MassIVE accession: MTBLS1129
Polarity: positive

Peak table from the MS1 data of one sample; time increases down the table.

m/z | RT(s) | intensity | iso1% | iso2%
495.245 | 462 | 5.6e3 | - | -
722.506 | 462 | 5.6e3 | - | -
863.508 | 462 | 5.4e3 | - | -
824.553 | 462 | 5.3e3 | - | -
745.480 | 462 | 5.2e3 | - | -
822.527 | 462 | 4.7e3 | 28 | -
804.839 | 462 | 4.7e3 | - | -
778.819 | 462 | 4.6e3 | - | -
844.523 | 462 | 4.4e3 | 31 | -
818.596 | 462 | 4.2e3 | - | -
179.142 | 462 | 3.3e3 | - | -
857.579 | 462 | 3.3e3 | - | -
721.472 | 462 | 3.3e3 | - | -
461.187 | 462 | 3.1e3 | - | -
616.467 | 462 | 3.0e3 | - | -
546.486 | 462 | 7.9e3 | 40 | -
765.548 | 462 | 3.7e3 | - | -
713.444 | 462 | 4.4e3 | - | -
362.243 | 462 | 3.8e3 | - | -
282.281 | 462 | 6.5e3 | - | -
236.073 | 462 | 3.0e3 | - | -
357.298 | 463 | 7.5e3 | - | -
494.317 | 463 | 7.4e3 | - | -
716.551 | 464 | 4.3e3 | - | -
199.188 | 464 | 7.7e3 | - | -
415.235 | 464 | 6.8e3 | - | -
353.266 | 464 | 5.0e3 | - | -
706.579 | 464 | 3.1e3 | - | -
672.520 | 465 | 5.7e3 | 32 | -
399.255 | 465 | 3.0e3 | - | -
400.304 | 466 | 4.3e3 | - | -
280.098 | 467 | 3.5e3 | - | -
812.613 | 467 | 7.5e3 | - | -
166.107 | 467 | 4.1e3 | - | -
218.151 | 467 | 3.2e3 | - | -
628.497 | 467 | 7.2e3 | 36 | -
709.493 | 467 | 4.1e3 | - | -
210.127 | 468 | 7.8e3 | 15 | -
472.360 | 468 | 4.8e3 | - | -
794.508 | 468 | 4.7e3 | - | -
460.272 | 468 | 3.2e3 | - | -
802.516 | 468 | 3.0e3 | - | -
281.212 | 468 | 2.9e3 | - | -
279.092 | 468 | 2.2e4 | 17 | -
229.139 | 468 | 5.5e3 | - | -
383.278 | 468 | 4.3e3 | - | -
445.336 | 468 | 4.3e3 | - | -
913.524 | 468 | 3.4e3 | - | -
584.472 | 468 | 8.1e3 | 31 | -
256.263 | 468 | 3.0e3 | - | -
574.385 | 468 | 1.7e4 | 26 | -
104.107 | 468 | 5.1e3 | - | -
387.181 | 469 | 4.9e3 | - | -
331.262 | 469 | 1.3e4 | - | -
375.226 | 469 | 1.2e4 | - | -
441.254 | 469 | 7.4e3 | 24 | -
706.589 | 469 | 3.6e3 | - | -
719.577 | 469 | 3.1e3 | - | -
357.299 | 469 | 2.3e4 | 21 | -
379.283 | 469 | 1.9e4 | 21 | -
265.253 | 469 | 1.7e4 | 20 | -
540.447 | 469 | 8.7e3 | 31 | -
733.554 | 469 | 3.1e3 | - | -
558.352 | 470 | 1.6e4 | - | -
123.091 | 470 | 6.1e3 | - | -
247.241 | 470 | 5.9e3 | 22 | -
559.364 | 470 | 4.6e3 | - | -
545.402 | 470 | 3.1e3 | - | -
580.335 | 470 | 3.2e3 | - | -
512.502 | 471 | 2.2e4 | 31 | 6
194.154 | 471 | 1.5e4 | - | -
496.421 | 471 | 6.5e3 | 29 | -
769.584 | 471 | 4.6e3 | - | -
767.567 | 471 | 4.3e3 | - | -
600.399 | 471 | 1.2e4 | 28 | -
501.376 | 471 | 5.2e3 | 30 | -
351.226 | 471 | 9.0e3 | 16 | -
345.210 | 471 | 5.9e3 | 26 | -
289.250 | 471 | 4.8e3 | - | -
814.563 | 471 | 4.1e3 | - | -
99.513 | 472 | 1.1e4 | - | -
452.395 | 472 | 3.5e3 | - | -
366.188 | 472 | 3.5e3 | - | -
220.023 | 472 | 3.2e3 | - | -
457.348 | 472 | 6.8e3 | 33 | -
142.988 | 472 | 5.9e3 | - | -
123.090 | 472 | 5.2e3 | - | -
865.516 | 472 | 3.5e3 | - | -
167.990 | 472 | 3.3e3 | - | -
371.101 | 472 | 1.1e4 | 31 | 21
794.593 | 472 | 5.9e3 | - | -
167.987 | 472 | 3.9e3 | - | -
248.055 | 472 | 3.2e3 | - | -
435.368 | 472 | 3.0e3 | - | -
539.348 | 473 | 1.8e4 | 26 | -
559.130 | 473 | 1.7e4 | 48 | 35
355.071 | 473 | 8.0e3 | 35 | -
391.340 | 473 | 3.8e3 | - | -
728.563 | 473 | 3.2e3 | - | -
229.142 | 473 | 5.6e3 | - | -
